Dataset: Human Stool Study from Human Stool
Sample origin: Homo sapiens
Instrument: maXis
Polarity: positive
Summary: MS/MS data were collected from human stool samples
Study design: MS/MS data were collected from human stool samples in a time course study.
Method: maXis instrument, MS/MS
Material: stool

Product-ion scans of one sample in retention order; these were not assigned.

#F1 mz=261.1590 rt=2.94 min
116.0704(17%)
120.0823(100%)
121.0855(19%)
137.1048(18%)
144.0741(17%)
149.0808(17%)
150.0579(17%)
159.0339(20%)
160.0791(18%)
174.1053(16%)
177.0463(30%)
179.0325(18%)
201.1015(17%)
203.0823(16%)
214.0892(16%)
222.0841(18%)
226.0919(16%)
237.1589(16%)

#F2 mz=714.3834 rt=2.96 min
155.0787(60%)
212.1039(30%)
213.0814(26%)
254.1516(58%)
265.0827(32%)
265.1669(28%)
283.1800(59%)
311.1718(67%)
331.1315(30%)
340.2035(28%)
368.1867(27%)
384.2324(26%)
457.2432(37%)
483.3027(38%)
511.2773(41%)
514.2651(100%)
712.2826(33%)
714.3820(40%)

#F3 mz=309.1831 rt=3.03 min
101.0608(8%)
109.0759(10%)
110.0697(5%)
120.0812(9%)
132.0790(5%)
135.0944(6%)
139.0400(6%)
147.0922(16%)
175.1209(6%)
180.1012(5%)
191.1156(8%)
193.0975(20%)
209.1287(95%)
210.1326(14%)
211.1082(17%)
247.1457(6%)
293.1511(7%)
309.1838(100%)

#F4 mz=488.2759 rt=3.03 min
120.0818(31%)
129.1031(37%)
132.1046(31%)
143.1194(94%)
171.1149(100%)
173.0954(27%)
183.1172(30%)
189.1228(38%)
195.0743(33%)
201.1243(41%)
215.1429(35%)
227.0851(42%)
231.0993(30%)
241.1274(34%)
254.1567(32%)
275.0564(50%)
297.1107(27%)
300.1580(45%)

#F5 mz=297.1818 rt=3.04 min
101.0621(7%)
107.0497(8%)
120.0790(5%)
128.0511(6%)
134.0594(8%)
135.0628(5%)
150.0919(9%)
162.0908(6%)
177.0517(6%)
180.1026(100%)
181.1056(13%)
193.0954(8%)
197.1274(7%)
198.1253(6%)
251.1771(5%)
279.1743(7%)
295.1371(7%)
297.1828(91%)

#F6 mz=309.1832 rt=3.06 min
101.0618(18%)
120.0833(14%)
135.0888(12%)
139.0412(15%)
147.0939(20%)
156.1032(11%)
175.0908(11%)
181.0604(10%)
193.0967(20%)
209.1288(89%)
210.1298(18%)
211.1064(17%)
229.0945(11%)
247.0627(12%)
293.1533(21%)
294.1415(13%)
307.1595(11%)
309.1855(100%)

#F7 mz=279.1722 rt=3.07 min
103.0553(27%)
120.0818(100%)
121.0854(16%)
129.1027(8%)
143.0766(10%)
149.1055(12%)
158.0651(8%)
158.0952(7%)
160.0563(7%)
164.0732(9%)
166.0865(8%)
176.0773(13%)
176.1060(9%)
177.1033(8%)
187.0746(10%)
233.1348(9%)
259.1468(8%)
279.1741(9%)

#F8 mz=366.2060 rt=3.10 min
110.0715(20%)
120.0820(23%)
128.1093(17%)
129.1036(33%)
136.0765(100%)
137.0786(18%)
165.0492(14%)
173.1292(84%)
174.1324(14%)
180.0827(14%)
195.1108(14%)
204.1009(13%)
207.1138(32%)
219.1141(14%)
248.1110(13%)
321.1504(17%)
364.1797(23%)
364.2060(19%)

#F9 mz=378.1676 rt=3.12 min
110.0724(26%)
120.0817(100%)
129.1006(29%)
136.0763(26%)
141.1016(24%)
163.0414(22%)
185.0910(43%)
191.1183(30%)
192.0133(22%)
215.1394(24%)
230.1333(27%)
233.1670(40%)
261.1239(26%)
263.1397(31%)
277.1274(28%)
279.1369(29%)
376.1932(39%)
378.1724(23%)

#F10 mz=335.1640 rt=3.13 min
110.0714(7%)
120.0816(19%)
129.1042(6%)
135.0566(21%)
136.0749(8%)
146.0606(5%)
175.0862(8%)
180.1074(6%)
187.0845(5%)
189.0982(5%)
200.1040(7%)
203.1134(5%)
233.1339(8%)
235.1088(89%)
236.1153(12%)
237.1213(5%)
291.1332(5%)
335.1619(100%)

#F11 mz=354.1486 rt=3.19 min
120.0835(40%)
130.0664(81%)
134.0618(41%)
136.0766(49%)
144.1008(29%)
150.0560(93%)
152.0719(100%)
154.0896(31%)
159.1126(68%)
163.0877(57%)
166.0868(32%)
181.0978(28%)
225.0906(37%)
249.1050(32%)
280.1243(28%)
281.1269(50%)
292.1470(33%)
293.1305(37%)

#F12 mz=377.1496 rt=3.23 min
110.0723(6%)
129.1034(11%)
159.0968(7%)
166.0878(8%)
172.0879(19%)
198.0656(12%)
200.0804(8%)
216.0786(14%)
233.1688(7%)
243.0891(100%)
244.0894(11%)
245.0894(6%)
249.1197(5%)
277.1234(7%)
359.1426(8%)
375.1711(6%)
375.1835(8%)
377.1537(36%)

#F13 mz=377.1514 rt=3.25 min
129.1029(3%)
136.0755(5%)
171.1228(3%)
172.0884(15%)
175.0907(3%)
177.0675(3%)
190.0975(4%)
198.0666(9%)
200.0829(9%)
216.0788(7%)
233.1643(3%)
243.0906(100%)
244.0916(15%)
245.1001(5%)
334.1375(3%)
359.1442(8%)
375.2034(4%)
377.1523(33%)

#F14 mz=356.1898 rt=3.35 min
120.0838(25%)
141.1028(24%)
152.0716(22%)
155.1203(36%)
156.0823(20%)
166.0895(16%)
183.1151(16%)
200.1406(43%)
212.1015(16%)
214.1118(22%)
226.0972(30%)
257.1233(18%)
284.1044(21%)
285.1176(26%)
296.1042(19%)
311.1339(18%)
354.1339(16%)
356.1922(100%)

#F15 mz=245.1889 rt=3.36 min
120.0805(28%)
131.0907(31%)
132.0779(28%)
144.0858(23%)
146.1208(44%)
147.1177(22%)
153.0751(20%)
158.0932(25%)
167.0746(23%)
180.1791(26%)
182.0946(20%)
186.1029(21%)
190.1344(21%)
208.1716(100%)
216.1100(21%)
223.0624(21%)
226.1832(20%)
227.0769(22%)

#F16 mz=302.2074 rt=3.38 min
100.0774(7%)
101.0617(7%)
112.0771(14%)
120.0815(11%)
132.1071(10%)
140.0758(8%)
143.1194(100%)
144.1232(15%)
147.1099(7%)
149.0918(7%)
159.0887(7%)
178.0942(6%)
184.1338(6%)
204.0862(6%)
230.0882(7%)
238.1827(8%)
266.1826(10%)
267.1788(11%)

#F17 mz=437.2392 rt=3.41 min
116.0736(3%)
120.0840(4%)
129.1044(2%)
136.0764(3%)
165.0595(2%)
204.1005(2%)
237.1655(3%)
249.1253(2%)
251.1462(3%)
253.1662(2%)
265.1329(3%)
293.1522(12%)
294.1488(3%)
321.1470(3%)
325.1745(2%)
326.1766(2%)
422.1819(2%)
437.2416(100%)

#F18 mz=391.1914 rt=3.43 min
120.0827(9%)
129.1041(9%)
133.0685(7%)
134.0657(4%)
136.0760(19%)
159.0937(4%)
173.0719(9%)
177.0172(7%)
245.1310(11%)
253.1365(4%)
273.1261(57%)
274.1285(9%)
291.1360(16%)
292.1436(5%)
293.1519(4%)
347.1873(4%)
389.1759(5%)
391.1913(100%)

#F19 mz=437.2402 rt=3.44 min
95.0616(5%)
120.0837(11%)
129.1045(5%)
133.0655(9%)
136.0797(5%)
153.0562(5%)
156.0817(4%)
180.1023(5%)
182.0812(6%)
227.1069(5%)
241.1310(5%)
263.1494(4%)
293.1520(11%)
297.1160(5%)
325.1806(4%)
435.2127(5%)
435.2661(4%)
437.2418(100%)

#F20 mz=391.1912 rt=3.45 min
120.0826(6%)
129.1025(4%)
136.0783(7%)
146.0601(3%)
173.0706(7%)
177.0190(6%)
188.0742(6%)
191.0811(4%)
227.1186(4%)
245.1304(11%)
247.1411(4%)
255.1159(5%)
273.1265(57%)
274.1315(10%)
291.1373(22%)
293.1461(5%)
389.1838(5%)
391.1911(100%)

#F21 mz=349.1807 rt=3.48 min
110.0719(5%)
120.0816(6%)
123.0561(5%)
129.1055(5%)
141.1043(5%)
149.0709(18%)
150.0733(6%)
158.1051(5%)
174.1093(5%)
189.1072(6%)
203.0803(5%)
249.1259(82%)
250.1301(13%)
253.1800(5%)
302.1448(5%)
330.1470(5%)
331.1772(5%)
349.1810(100%)

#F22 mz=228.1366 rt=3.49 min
105.0711(9%)
107.0868(10%)
119.0815(7%)
121.1019(15%)
128.0604(6%)
131.0862(8%)
133.1036(9%)
135.1124(6%)
145.0636(7%)
149.0972(7%)
151.1132(7%)
154.0665(49%)
155.0663(14%)
163.1161(6%)
181.0777(100%)
182.0809(15%)
199.0868(57%)
200.0914(9%)

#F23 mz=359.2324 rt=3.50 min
113.1094(21%)
120.0832(21%)
129.1030(28%)
132.1008(41%)
138.0929(22%)
141.1026(78%)
144.0832(19%)
155.1198(100%)
156.1021(18%)
166.0865(21%)
183.1130(77%)
185.0956(18%)
191.0782(20%)
200.1387(90%)
201.1260(32%)
240.0713(17%)
357.1542(17%)
357.1898(19%)

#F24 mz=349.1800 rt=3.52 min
100.0736(10%)
110.0725(9%)
120.0791(11%)
132.0135(13%)
136.0790(11%)
137.0717(8%)
149.0719(22%)
157.0861(22%)
166.0991(9%)
249.1258(100%)
250.1250(10%)
291.1102(10%)
301.1198(8%)
304.1766(11%)
330.1623(9%)
347.1147(9%)
347.2053(13%)
349.1773(97%)

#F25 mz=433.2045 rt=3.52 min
110.0707(34%)
120.0790(34%)
129.1039(31%)
144.0820(31%)
159.0895(60%)
162.0927(33%)
164.0745(56%)
173.1310(31%)
181.0981(31%)
206.1143(33%)
223.1211(69%)
234.1118(46%)
235.1207(100%)
252.1493(37%)
254.1078(36%)
415.2736(34%)
431.2289(34%)
433.2010(57%)

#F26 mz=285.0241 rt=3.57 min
92.0518(15%)
99.0934(3%)
108.0460(89%)
109.0463(4%)
129.1061(3%)
130.0186(14%)
130.0683(4%)
132.0163(8%)
156.0132(100%)
157.0168(11%)
158.0112(4%)
159.0895(3%)
161.0671(3%)
166.0887(3%)
171.1516(3%)
184.0736(5%)
213.1253(3%)
219.0486(5%)

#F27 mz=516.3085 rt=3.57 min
99.0438(52%)
110.0698(37%)
111.0459(64%)
133.0867(100%)
138.0639(35%)
143.1187(45%)
155.0715(65%)
173.0826(54%)
177.1131(77%)
180.1027(47%)
199.0970(52%)
230.0797(35%)
243.1246(44%)
305.1707(46%)
411.2329(39%)
499.2777(72%)
500.2871(40%)
514.2313(38%)

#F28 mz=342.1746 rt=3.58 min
132.0782(10%)
146.0631(14%)
166.0903(16%)
174.0991(9%)
175.1239(10%)
185.1670(39%)
196.1303(9%)
205.0689(11%)
229.1568(34%)
233.0622(14%)
237.0948(26%)
265.0898(100%)
266.0898(11%)
297.1162(42%)
298.1180(10%)
340.1457(10%)
340.1823(10%)
342.1707(14%)

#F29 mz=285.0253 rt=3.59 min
92.0515(20%)
93.0532(2%)
105.0744(3%)
108.0463(100%)
109.0499(10%)
120.0808(2%)
130.0189(15%)
132.0149(4%)
156.0134(97%)
157.0163(9%)
158.0124(2%)
175.1155(2%)
184.0770(4%)
191.9636(3%)
219.0471(2%)

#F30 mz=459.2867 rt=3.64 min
120.0812(81%)
133.0689(85%)
136.0777(100%)
143.1190(72%)
197.1329(57%)
199.0712(54%)
201.1306(83%)
215.1418(75%)
216.0999(57%)
217.0770(57%)
229.1591(64%)
261.0827(59%)
283.0998(81%)
332.1669(61%)
381.1545(53%)
444.2192(65%)
457.2003(55%)
457.2385(69%)

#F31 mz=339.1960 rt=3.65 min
120.0826(4%)
126.0932(7%)
136.0775(23%)
137.0610(5%)
137.0845(6%)
150.0928(4%)
151.0796(15%)
161.1061(4%)
163.0896(15%)
164.0737(9%)
165.0712(5%)
181.0986(19%)
182.0846(8%)
194.1197(4%)
196.0989(100%)
197.0841(31%)
198.0913(6%)
229.1561(4%)

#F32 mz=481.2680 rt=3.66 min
110.0740(5%)
120.0821(12%)
136.0782(9%)
137.0594(4%)
148.1076(5%)
156.0162(5%)
164.0711(5%)
166.0894(5%)
187.1110(5%)
249.1216(5%)
297.1058(5%)
317.1291(4%)
322.1400(5%)
334.1200(4%)
463.1677(5%)
479.1948(5%)
479.2353(5%)
481.2689(100%)

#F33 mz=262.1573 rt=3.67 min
134.0854(13%)
147.0947(19%)
148.0802(19%)
159.0924(19%)
160.0937(17%)
161.1000(19%)
162.1019(19%)
163.0905(14%)
170.0292(18%)
174.1064(25%)
189.1008(15%)
189.1379(13%)
201.0573(15%)
216.0383(13%)
219.1201(16%)
244.1449(14%)
260.1333(14%)
262.1586(100%)

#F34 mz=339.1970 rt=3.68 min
108.0816(5%)
120.0819(5%)
121.0788(4%)
126.0940(8%)
135.0917(4%)
136.0775(26%)
137.0632(7%)
137.0841(5%)
151.0782(7%)
163.0885(19%)
164.0740(10%)
165.0582(4%)
181.0997(38%)
182.0848(8%)
194.1203(6%)
196.0995(100%)
197.0838(29%)
198.0899(5%)

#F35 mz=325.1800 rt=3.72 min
122.0632(5%)
126.0921(7%)
129.1043(3%)
136.0774(60%)
137.0806(6%)
138.0879(4%)
148.0786(3%)
161.1094(3%)
164.0727(100%)
165.0741(11%)
165.1361(3%)
166.0987(3%)
179.0883(4%)
182.0829(14%)
208.1360(3%)
263.0728(3%)
265.1566(3%)
323.2067(8%)

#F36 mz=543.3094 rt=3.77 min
99.0448(50%)
111.0436(27%)
120.0828(39%)
131.0722(28%)
133.0858(100%)
155.0726(82%)
180.1052(31%)
185.1656(36%)
187.1101(46%)
197.1305(25%)
199.1011(28%)
201.1237(32%)
213.1624(32%)
214.1202(59%)
215.1420(31%)
287.1501(46%)
331.1860(26%)
541.2637(47%)

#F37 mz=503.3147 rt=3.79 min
133.0867(100%)
136.0784(68%)
156.0136(38%)
159.0947(49%)
171.1141(45%)
173.1297(60%)
177.1135(97%)
180.1031(41%)
186.0883(43%)
197.1317(50%)
201.0561(38%)
201.1228(76%)
216.1415(42%)
229.1544(41%)
243.1335(64%)
345.1062(75%)
387.2251(44%)
501.2102(55%)

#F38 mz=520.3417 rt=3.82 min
129.1057(48%)
133.0867(100%)
136.0758(72%)
143.1209(33%)
164.0730(37%)
173.0955(35%)
177.1153(68%)
180.1033(35%)
201.1214(57%)
211.1085(35%)
224.0986(39%)
247.1171(47%)
265.1252(36%)
280.1204(34%)
287.1120(34%)
341.1169(40%)
349.1610(34%)
518.2043(51%)

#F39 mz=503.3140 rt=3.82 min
129.1015(30%)
130.0852(25%)
132.1039(24%)
133.0677(38%)
133.0857(51%)
136.0765(100%)
139.0392(25%)
164.0724(31%)
188.0738(24%)
197.1303(28%)
202.0942(26%)
213.0863(25%)
230.1327(26%)
243.1320(27%)
263.1421(28%)
314.1395(26%)
318.1408(24%)
501.2002(33%)

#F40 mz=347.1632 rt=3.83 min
120.0820(64%)
129.1055(43%)
136.0788(77%)
157.1080(46%)
157.1331(77%)
159.0935(38%)
175.0430(41%)
176.1073(40%)
182.0884(36%)
184.0847(42%)
185.0961(41%)
193.1062(37%)
202.1369(50%)
211.0810(37%)
229.1063(36%)
267.0672(63%)
271.1525(38%)
347.1622(100%)

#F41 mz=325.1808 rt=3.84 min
120.0828(5%)
122.0628(5%)
126.0936(27%)
127.0967(6%)
131.0721(4%)
136.0781(100%)
137.0615(25%)
137.0774(10%)
138.0613(6%)
164.0729(65%)
165.0023(11%)
165.0556(15%)
174.9972(5%)
182.0834(34%)
200.0935(6%)
237.0383(5%)
245.1239(5%)
254.1243(5%)

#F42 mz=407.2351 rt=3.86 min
101.0737(25%)
120.0817(90%)
129.0674(26%)
129.1051(27%)
136.0771(27%)
157.1342(22%)
165.0012(29%)
166.0880(51%)
180.1060(21%)
186.0940(23%)
188.0727(33%)
196.1483(100%)
197.1320(69%)
214.1584(26%)
327.0367(24%)
405.2082(27%)
405.2403(28%)
407.2306(25%)

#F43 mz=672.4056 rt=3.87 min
143.1202(34%)
159.0791(34%)
166.0836(40%)
187.0730(34%)
187.1124(57%)
199.1798(100%)
242.1528(55%)
243.1378(64%)
260.1636(43%)
284.1997(49%)
300.1580(56%)
315.1349(68%)
315.1923(35%)
367.2377(50%)
428.2159(46%)
669.3146(35%)
670.3005(58%)
670.3427(35%)

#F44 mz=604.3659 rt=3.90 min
99.0464(27%)
111.0468(31%)
125.0631(36%)
131.0732(22%)
133.0879(81%)
134.0907(23%)
155.0725(100%)
173.0822(31%)
175.0998(19%)
177.1141(70%)
195.1250(26%)
243.1260(20%)
261.1352(24%)
287.1531(22%)
305.1638(41%)
349.1907(20%)
587.3348(90%)
588.3437(27%)

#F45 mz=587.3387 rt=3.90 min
99.0466(24%)
111.0461(42%)
125.0604(28%)
131.0742(26%)
133.0882(100%)
137.0612(29%)
151.1000(20%)
155.0722(88%)
156.0728(17%)
173.0838(21%)
177.1162(36%)
195.1234(16%)
199.0995(30%)
215.1439(24%)
229.1569(18%)
243.1250(29%)
287.1536(16%)
349.1865(15%)

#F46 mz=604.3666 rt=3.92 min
99.0456(21%)
111.0469(24%)
125.0619(17%)
131.0718(17%)
133.0876(100%)
137.0626(13%)
155.0726(51%)
173.0835(19%)
175.1017(14%)
177.1152(50%)
195.1264(13%)
199.0974(17%)
261.1375(14%)
287.1540(21%)
305.1593(23%)
499.2902(15%)
587.3385(50%)
588.3436(24%)

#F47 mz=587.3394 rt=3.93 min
111.0466(32%)
125.0646(22%)
133.0880(62%)
137.0617(27%)
155.0725(59%)
169.1352(14%)
173.0864(14%)
175.0951(17%)
177.1150(39%)
187.1074(17%)
199.1828(16%)
243.1320(29%)
287.1587(17%)
305.1529(15%)
331.1747(14%)
585.2248(15%)
585.3007(100%)
587.3371(21%)

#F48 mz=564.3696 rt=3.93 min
131.0727(6%)
133.0879(100%)
134.0917(5%)
175.1005(9%)
177.1149(73%)
178.1177(7%)
215.1442(7%)
221.1406(14%)
235.1111(7%)
265.1696(9%)
288.1329(5%)
309.1903(6%)
327.1947(6%)
353.2225(7%)
503.3051(5%)
547.3402(29%)
548.3430(7%)
564.3710(7%)

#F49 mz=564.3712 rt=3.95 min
120.0822(11%)
133.0874(100%)
134.0921(21%)
136.0772(11%)
159.0895(9%)
175.0952(10%)
177.1145(62%)
178.1157(9%)
180.1045(15%)
219.1292(10%)
220.0976(9%)
221.1398(13%)
257.1252(9%)
265.1673(14%)
389.2229(9%)
547.3351(28%)
548.3408(10%)
562.3293(9%)

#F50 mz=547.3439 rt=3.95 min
89.0660(21%)
133.0866(100%)
134.0909(27%)
136.0786(33%)
140.0470(19%)
159.0921(35%)
173.1292(27%)
177.1135(41%)
180.1033(45%)
186.0962(22%)
221.1413(18%)
243.1419(30%)
335.1096(18%)
365.1420(19%)
383.2173(18%)
545.2305(23%)
545.3276(21%)
547.3395(26%)

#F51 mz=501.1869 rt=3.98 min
105.0721(14%)
120.0817(11%)
133.0677(100%)
135.0715(8%)
136.0777(8%)
141.0534(9%)
215.1420(11%)
257.0864(9%)
267.0716(12%)
285.0814(13%)
299.0945(17%)
309.0804(10%)
327.0934(27%)
328.0994(9%)
334.1632(9%)
345.1010(57%)
346.1098(8%)
465.1590(14%)

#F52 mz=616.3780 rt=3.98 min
167.0866(30%)
180.1070(29%)
182.0853(27%)
185.0953(39%)
186.1286(23%)
197.0961(32%)
199.1823(31%)
201.1237(24%)
213.1317(28%)
214.1214(100%)
215.1447(34%)
229.1613(23%)
233.1502(24%)
272.1635(38%)
298.1828(26%)
354.1458(24%)
387.2289(39%)
489.2511(24%)

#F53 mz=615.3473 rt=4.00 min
157.0998(28%)
167.0844(46%)
173.1328(17%)
181.0498(14%)
183.1172(16%)
185.0962(64%)
201.1268(57%)
203.1411(28%)
214.1237(16%)
229.1198(21%)
252.1700(16%)
280.1681(44%)
292.1026(19%)
298.1830(19%)
387.2303(100%)
388.2363(32%)
395.2096(15%)
413.2086(22%)

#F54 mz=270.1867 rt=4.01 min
91.0556(6%)
126.0682(7%)
154.1018(7%)
154.1622(22%)
165.0025(22%)
168.1415(15%)
182.1572(74%)
183.1610(15%)
185.0794(8%)
188.0227(6%)
198.1114(10%)
200.1688(43%)
201.1685(7%)
218.0870(6%)
224.1780(37%)
225.1717(10%)
252.1747(100%)
253.1763(9%)

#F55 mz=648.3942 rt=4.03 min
99.0460(18%)
111.0459(15%)
125.0620(12%)
129.0559(18%)
133.0883(100%)
155.0728(64%)
173.0841(20%)
177.1149(42%)
199.1013(25%)
239.1514(16%)
243.1272(18%)
261.1379(21%)
287.1532(15%)
305.1666(23%)
349.1935(21%)
631.3688(55%)
632.3744(26%)
648.3893(19%)

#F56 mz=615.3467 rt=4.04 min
111.0720(10%)
143.1235(10%)
157.0972(15%)
157.1379(12%)
167.0832(11%)
173.1306(17%)
185.0947(18%)
187.0762(13%)
201.1269(39%)
203.1419(10%)
213.1619(10%)
215.1428(18%)
229.1627(12%)
280.1700(11%)
286.1481(17%)
292.1011(11%)
387.2275(24%)
613.3524(100%)

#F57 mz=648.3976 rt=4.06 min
99.0470(23%)
111.0462(18%)
125.0629(11%)
133.0890(100%)
137.0609(15%)
155.0745(44%)
173.0845(18%)
175.1001(17%)
177.1167(41%)
199.1002(22%)
217.1084(16%)
219.1304(10%)
239.1555(14%)
261.1384(15%)
287.1548(16%)
331.1822(12%)
631.3688(47%)
632.3771(14%)

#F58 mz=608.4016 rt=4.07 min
131.0735(7%)
133.0892(100%)
134.0919(6%)
135.1046(6%)
175.0981(9%)
177.1163(81%)
178.1187(7%)
180.1029(7%)
221.1427(17%)
223.1586(5%)
265.1693(7%)
309.1978(6%)
371.2393(6%)
547.3434(5%)
591.3737(28%)
592.3770(10%)
593.3845(4%)
608.3989(12%)

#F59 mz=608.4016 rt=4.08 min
120.0844(5%)
133.0883(100%)
134.0952(6%)
136.0782(7%)
175.1005(11%)
177.1162(62%)
178.1193(8%)
219.1296(6%)
221.1422(18%)
265.1694(7%)
272.1375(6%)
292.1044(7%)
309.1958(6%)
327.2095(6%)
441.2812(5%)
591.3707(19%)
592.3780(8%)
608.4098(9%)

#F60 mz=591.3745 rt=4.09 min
126.0942(15%)
133.0888(100%)
136.0800(18%)
159.0934(18%)
177.1162(60%)
178.1313(20%)
180.1038(21%)
229.1558(13%)
230.0987(15%)
279.1388(14%)
287.1235(14%)
342.0684(13%)
519.2351(16%)
527.2625(14%)
572.2310(15%)
588.2692(15%)
589.2619(16%)
589.3031(18%)

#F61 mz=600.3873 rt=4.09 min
143.1211(59%)
171.1168(100%)
197.1326(14%)
228.1391(22%)
242.1551(90%)
243.1545(15%)
260.1650(8%)
271.1861(8%)
285.1645(8%)
299.1794(22%)
313.2308(21%)
341.2274(20%)
359.2400(11%)
370.2529(12%)
398.2510(16%)
412.2672(8%)
483.3375(13%)
511.3359(8%)

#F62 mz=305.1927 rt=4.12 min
120.0850(15%)
121.0903(18%)
122.0630(5%)
123.0454(5%)
126.0968(8%)
135.0504(5%)
138.0927(13%)
139.0935(10%)
148.0455(5%)
150.1328(6%)
161.1068(9%)
162.0945(9%)
176.0780(6%)
180.1060(100%)
181.1099(12%)
190.0824(6%)
240.1183(5%)
303.3188(6%)

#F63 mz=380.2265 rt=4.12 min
103.0557(6%)
120.0840(100%)
121.0875(8%)
132.1068(7%)
136.0803(6%)
152.0794(4%)
159.0942(7%)
176.1105(12%)
180.1051(4%)
183.1185(4%)
186.0932(7%)
192.1077(4%)
219.1529(12%)
221.1338(6%)
233.1573(6%)
247.1449(5%)
279.1752(8%)
380.2219(4%)

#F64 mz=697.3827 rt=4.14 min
120.0859(1%)
130.0910(1%)
133.0901(1%)
136.0843(1%)
155.0779(1%)
159.0938(1%)
180.1067(2%)
181.1120(1%)
197.1380(1%)
223.1470(1%)
225.1351(1%)
243.1310(1%)
311.1807(1%)
334.1280(1%)
337.1559(1%)
393.2144(1%)
694.3439(1%)
697.3849(100%)

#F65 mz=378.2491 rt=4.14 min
104.0577(6%)
120.0843(100%)
121.0894(8%)
136.0804(8%)
149.0612(7%)
165.0565(11%)
166.0663(7%)
172.1182(12%)
176.1127(7%)
180.1063(13%)
196.0298(10%)
217.1431(20%)
219.1555(15%)
221.1353(6%)
229.1628(10%)
234.1201(6%)
279.1748(13%)
319.1719(6%)

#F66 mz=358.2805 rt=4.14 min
115.0581(41%)
120.0832(74%)
136.0738(55%)
138.0973(45%)
161.0678(62%)
180.0707(48%)
180.1110(45%)
183.0832(61%)
196.1026(98%)
197.1059(100%)
198.0878(47%)
199.1123(44%)
199.1866(70%)
207.1252(42%)
233.0750(57%)
245.1934(53%)
277.1051(55%)
335.1685(51%)

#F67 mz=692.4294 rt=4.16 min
99.0475(20%)
111.0473(24%)
125.0626(16%)
133.0901(100%)
134.0938(12%)
137.0633(12%)
155.0747(51%)
173.0854(18%)
177.1172(58%)
195.1298(14%)
199.1013(20%)
243.1306(15%)
261.1405(14%)
287.1579(18%)
305.1675(14%)
675.4036(60%)
676.4086(22%)
692.4289(18%)

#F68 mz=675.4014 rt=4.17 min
99.0466(29%)
111.0470(19%)
125.0643(17%)
129.0596(15%)
129.1034(12%)
133.0901(100%)
137.0631(12%)
155.0749(52%)
173.0867(20%)
175.0986(8%)
177.1168(36%)
195.1302(10%)
199.1024(29%)
217.1134(11%)
243.1282(15%)
261.1417(13%)
287.1562(10%)
673.3746(17%)

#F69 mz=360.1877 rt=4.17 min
120.0842(48%)
129.0721(43%)
129.1077(52%)
132.1051(53%)
149.0681(34%)
166.0933(41%)
172.0437(37%)
173.1351(54%)
181.0949(35%)
196.1068(44%)
199.1872(100%)
201.1325(38%)
226.1296(50%)
259.1128(33%)
305.1714(37%)
357.6764(62%)
358.1891(70%)
358.2301(40%)

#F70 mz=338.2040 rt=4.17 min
99.0463(53%)
111.0478(56%)
129.0581(30%)
133.0898(65%)
136.0790(39%)
151.0867(28%)
155.0826(31%)
161.0668(50%)
163.0319(31%)
174.0718(38%)
196.0968(48%)
207.0565(57%)
218.1021(41%)
233.0754(73%)
293.1427(29%)
321.1326(31%)
322.1371(30%)
336.2309(100%)

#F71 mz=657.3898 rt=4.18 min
133.0888(1%)
180.1067(1%)
654.3547(1%)
655.3611(1%)
657.3900(100%)

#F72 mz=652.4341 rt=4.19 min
131.0733(9%)
133.0898(100%)
134.0939(12%)
135.0990(5%)
164.0750(5%)
175.1009(14%)
177.1177(68%)
178.1222(6%)
182.0872(10%)
221.1436(14%)
222.1505(6%)
265.1735(7%)
309.2018(5%)
353.2284(5%)
591.3927(5%)
635.4097(27%)
636.4105(5%)
652.4343(15%)

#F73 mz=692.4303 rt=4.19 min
99.0470(37%)
111.0479(33%)
131.0746(18%)
133.0891(100%)
137.0653(23%)
155.0754(54%)
173.0856(28%)
175.1025(23%)
177.1160(98%)
182.0879(36%)
199.1032(21%)
221.1460(19%)
239.1571(20%)
287.1567(18%)
305.1671(17%)
675.4004(40%)
676.4045(22%)
692.4327(27%)

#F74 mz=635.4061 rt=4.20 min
110.0705(15%)
133.0897(100%)
136.0841(19%)
164.0751(27%)
173.1341(18%)
177.1164(66%)
180.1094(27%)
182.0871(26%)
213.1645(17%)
215.1444(16%)
283.1522(19%)
291.1748(18%)
309.1878(22%)
315.1431(34%)
335.1442(13%)
371.1985(16%)
449.2401(20%)
452.2366(17%)
